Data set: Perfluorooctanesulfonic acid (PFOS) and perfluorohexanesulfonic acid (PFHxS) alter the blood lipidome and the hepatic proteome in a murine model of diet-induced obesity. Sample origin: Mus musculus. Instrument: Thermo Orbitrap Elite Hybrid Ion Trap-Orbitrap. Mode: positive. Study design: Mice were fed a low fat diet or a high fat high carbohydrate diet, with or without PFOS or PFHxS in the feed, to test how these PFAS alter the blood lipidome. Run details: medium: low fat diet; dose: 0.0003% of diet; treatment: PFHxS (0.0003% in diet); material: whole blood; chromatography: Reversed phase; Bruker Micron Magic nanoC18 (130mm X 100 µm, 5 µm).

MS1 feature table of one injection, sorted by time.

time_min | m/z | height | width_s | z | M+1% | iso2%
28.29 | 561.252 | 1.1e3 | 9 | - | - | -
28.29 | 533.191 | 8.1e2 | 34 | - | - | -
28.29 | 507.084 | 7.2e2 | 58 | - | - | -
28.29 | 815.215 | 6.2e2 | 23 | - | - | -
28.33 | 414.270 | 1.5e3 | 26 | - | - | -
28.33 | 564.074 | 1.1e3 | 54 | - | - | -
28.33 | 433.277 | 6.8e2 | 20 | - | - | -
28.35 | 593.158 | 8.8e3 | 818 | - | - | -
28.35 | 387.193 | 1.1e3 | 40 | - | - | -
28.35 | 559.131 | 9.4e2 | 15 | - | - | -
28.35 | 607.209 | 8.7e2 | 28 | - | - | -
28.35 | 742.196 | 7.5e2 | 73 | - | - | -
28.38 | 391.284 | 1.2e3 | 74 | - | - | -
28.38 | 387.235 | 1.0e3 | 18 | - | - | -
28.38 | 654.125 | 6.9e2 | 104 | - | - | -
28.40 | 387.199 | 1.1e3 | 11 | - | - | -
28.40 | 365.230 | 6.7e2 | 14 | - | - | -
28.47 | 652.146 | 7.3e2 | 126 | - | - | -
28.74 | 570.340 | 2.1e3 | 27 | 1 | 38 | -
28.83 | 511.121 | 9.4e2 | 10 | - | - | -
28.83 | 634.437 | 6.9e2 | 15 | - | - | -
28.83 | 667.365 | 6.7e2 | 12 | - | - | -
28.87 | 499.179 | 2.0e3 | 12 | 1 | 34 | -
28.92 | 430.888 | 5.9e3 | 7 | - | - | -
28.92 | 432.885 | 4.9e3 | 6 | - | - | -
28.92 | 434.882 | 2.5e3 | 7 | - | - | -
28.92 | 477.303 | 9.7e2 | 39 | - | - | -
28.92 | 407.204 | 8.5e2 | 37 | - | - | -
28.92 | 614.179 | 7.5e2 | 114 | - | - | -
28.95 | 431.225 | 1.2e3 | 13 | - | - | -
28.97 | 567.314 | 9.1e2 | 22 | - | - | -
28.97 | 550.217 | 7.6e2 | 64 | - | - | -
29.00 | 475.267 | 7.5e2 | 78 | - | - | -
29.00 | 365.105 | 7.2e2 | 78 | - | - | -
29.07 | 653.142 | 6.4e2 | 36 | - | - | -
29.13 | 464.143 | 3.1e3 | 742 | - | - | -
29.15 | 653.125 | 1.1e3 | 165 | - | - | -
29.15 | 664.162 | 8.0e2 | 20 | - | - | -
29.15 | 743.193 | 6.1e2 | 91 | - | - | -
29.18 | 409.162 | 6.3e2 | 41 | - | - | -
